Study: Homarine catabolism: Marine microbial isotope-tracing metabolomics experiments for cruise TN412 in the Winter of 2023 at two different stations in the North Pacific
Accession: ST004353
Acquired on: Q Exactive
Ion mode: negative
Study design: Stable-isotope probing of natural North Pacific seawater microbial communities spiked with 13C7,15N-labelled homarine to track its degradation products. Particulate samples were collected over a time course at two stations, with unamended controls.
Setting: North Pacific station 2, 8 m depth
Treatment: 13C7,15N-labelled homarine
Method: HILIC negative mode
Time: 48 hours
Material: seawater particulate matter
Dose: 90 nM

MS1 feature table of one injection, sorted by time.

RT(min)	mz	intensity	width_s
6.45	202.073	1.0e5	28
6.45	61.027	7.0e4	28
6.45	211.073	6.0e4	17
6.45	230.105	6.0e4	22
6.45	242.105	5.6e4	13
6.45	147.056	5.2e4	16
6.45	155.035	4.8e4	33
6.46	61.001	2.1e5	5
6.49	135.067	2.0e5	26
6.49	67.029	1.8e5	27
6.49	149.046	1.7e5	22
6.49	185.083	7.9e4	18
6.49	151.062	7.3e4	18
6.49	149.082	5.1e4	26
6.49	200.057	4.8e4	17
6.49	143.035	4.6e4	26
6.49	158.035	4.1e4	23
6.51	163.062	4.3e5	29
6.51	150.066	3.5e5	30
6.51	159.067	3.2e5	27
6.51	146.071	2.2e5	21
6.51	90.009	2.2e5	31
6.51	162.067	2.2e5	27
6.51	144.056	2.1e5	20
6.51	198.078	1.7e5	25
6.51	89.013	1.6e5	18
6.51	119.060	1.6e5	16
6.51	97.040	1.4e5	10
6.51	135.055	1.2e5	19
6.51	187.062	1.2e5	22
6.51	183.067	1.1e5	17
6.51	216.089	1.0e5	34
6.51	173.046	9.4e4	28
6.51	156.056	9.0e4	14
6.51	115.029	7.6e4	16
6.51	140.046	7.4e4	21
6.51	174.067	7.0e4	19
6.51	123.019	5.5e4	16
6.51	255.100	4.9e4	13
6.51	151.050	4.2e4	6
6.52	111.019	1.9e5	20
6.52	239.105	6.5e4	30
6.52	80.916	4.3e4	21
6.54	210.059	1.3e5	7
6.57	337.906	4.7e4	34
6.57	207.066	4.1e4	19
6.58	243.062	4.0e4	19
6.65	164.071	1.3e5	17
6.65	824.726	5.6e4	22
6.65	114.935	3.9e4	6
6.68	61.004	5.7e4	46
6.69	184.007	4.8e4	23
6.69	199.170	4.3e4	18
6.71	76.987	4.7e4	7
6.74	148.112	4.1e4	42
6.76	194.906	5.0e4	16
6.77	61.017	2.8e5	7
6.77	211.912	7.8e4	13
6.77	172.121	5.3e4	26
6.79	718.762	5.4e4	82
6.79	238.128	5.1e4	78
6.79	559.815	4.4e4	31
6.85	124.051	3.8e5	4
6.85	96.959	3.7e5	5
6.85	108.019	3.4e5	6
6.85	440.861	3.1e5	4
6.85	177.078	3.0e5	5
6.85	186.078	3.0e5	4
6.85	134.071	2.9e5	5
6.85	202.073	2.9e5	6
6.85	173.083	2.9e5	4
6.85	95.024	2.8e5	4
6.85	149.046	2.8e5	5
6.85	162.067	2.8e5	5
6.85	172.062	2.7e5	5
6.85	108.056	2.6e5	4
6.85	138.066	2.6e5	4
6.85	146.071	2.4e5	4
6.85	90.009	2.4e5	6
6.85	198.078	2.3e5	5
6.85	184.967	2.3e5	4
6.85	133.040	2.2e5	6
6.85	268.925	2.1e5	4
6.85	200.094	2.1e5	4
6.85	119.024	2.1e5	6
6.85	145.983	2.0e5	4
6.85	506.833	2.0e5	6
6.85	367.882	1.9e5	27
6.85	144.056	1.9e5	5
6.85	84.019	1.8e5	4
6.85	165.077	1.8e5	6
6.85	158.046	1.7e5	4
6.85	97.040	1.7e5	4
6.85	190.073	1.7e5	5
6.85	90.970	1.7e5	4
6.85	137.035	1.7e5	4
6.85	174.078	1.7e5	7
6.85	140.977	1.6e5	4
6.85	206.950	1.6e5	4
6.85	104.024	1.5e5	6
6.85	185.083	1.5e5	5
6.85	201.078	1.5e5	6
6.85	146.035	1.5e5	5
6.85	161.082	1.5e5	6
6.85	612.797	1.5e5	49
6.85	135.055	1.4e5	6
6.85	187.062	1.4e5	6
6.85	96.987	1.4e5	5
6.85	94.040	1.3e5	6
6.85	173.046	1.3e5	4
6.85	125.035	1.2e5	4
6.85	116.024	1.2e5	5
6.85	160.051	1.2e5	7
6.85	546.825	1.2e5	6
6.85	148.062	1.2e5	5
6.85	151.062	1.2e5	7
6.85	164.082	1.1e5	6
6.85	139.050	1.1e5	8
6.85	113.035	1.1e5	6
6.85	188.093	9.3e4	7
6.85	272.019	7.2e4	23
6.85	61.027	7.2e4	15
6.85	87.008	6.7e4	7
6.85	110.024	4.9e4	6
6.85	93.018	4.5e4	9
6.85	123.019	4.4e4	9
6.85	78.918	4.1e4	23
6.86	95.975	4.0e4	6
6.89	79.956	8.7e4	24
6.91	134.972	4.1e4	12
6.92	101.980	5.1e4	29
6.96	347.886	1.7e5	32
6.96	77.968	4.1e4	13
6.97	250.037	4.0e4	83
6.99	146.965	1.6e5	54
7.00	154.947	4.4e4	18
7.03	114.935	4.2e4	12
7.05	215.009	6.9e4	22
7.09	135.067	1.1e5	9
7.09	115.029	5.9e4	25
7.09	188.057	5.2e4	15
7.09	146.024	5.1e4	48
7.11	79.029	5.0e4	5
7.11	184.007	4.9e4	18
7.11	169.051	4.4e4	19
7.12	61.027	7.0e4	21
7.12	230.105	4.6e4	18
7.14	293.176	3.9e4	39
7.16	89.013	1.6e5	11
7.16	164.046	5.3e4	16
7.16	121.059	5.3e4	18
7.16	196.062	5.2e4	8
7.16	134.059	4.4e4	7
7.17	177.078	1.6e5	16
7.17	216.089	1.0e5	12
7.17	203.093	5.9e4	15
7.17	337.906	4.0e4	13
7.19	61.017	4.3e5	5
7.19	214.080	1.2e5	24
7.19	84.027	5.4e4	22
7.19	146.054	5.3e4	14
7.22	61.036	7.2e4	19
7.22	61.027	6.8e4	7
7.22	151.039	4.0e4	18
7.23	135.030	1.4e5	21
7.23	171.138	5.1e4	96
7.25	159.067	2.9e5	6
7.25	144.056	2.2e5	6
7.25	186.078	2.2e5	18
7.25	146.071	2.0e5	7
7.25	189.078	1.7e5	6
7.25	172.062	1.6e5	11
7.25	116.024	1.4e5	17
7.25	121.040	1.4e5	19
7.25	119.060	1.3e5	6
7.25	133.040	1.2e5	12
7.25	183.067	1.0e5	5
7.25	185.083	9.0e4	6
7.25	142.040	7.9e4	17
7.25	196.062	6.5e4	6
7.25	199.073	6.3e4	7
7.25	117.045	4.9e4	15
7.26	77.968	4.2e4	5
7.28	82.029	3.4e5	18
7.28	174.078	1.1e5	12
7.28	113.035	6.4e4	19
7.28	84.044	6.3e4	41
7.31	90.027	8.4e4	32
7.32	559.814	5.3e4	17
7.37	249.977	4.1e5	398
7.37	108.019	4.0e5	4
7.37	147.067	3.9e5	5
7.37	76.969	3.7e5	25
7.37	173.083	3.5e5	4
7.37	175.062	3.4e5	4
7.37	135.067	3.2e5	4
7.37	124.051	3.1e5	5
7.37	202.073	2.8e5	5
7.37	90.009	2.6e5	4
7.37	200.094	2.6e5	8
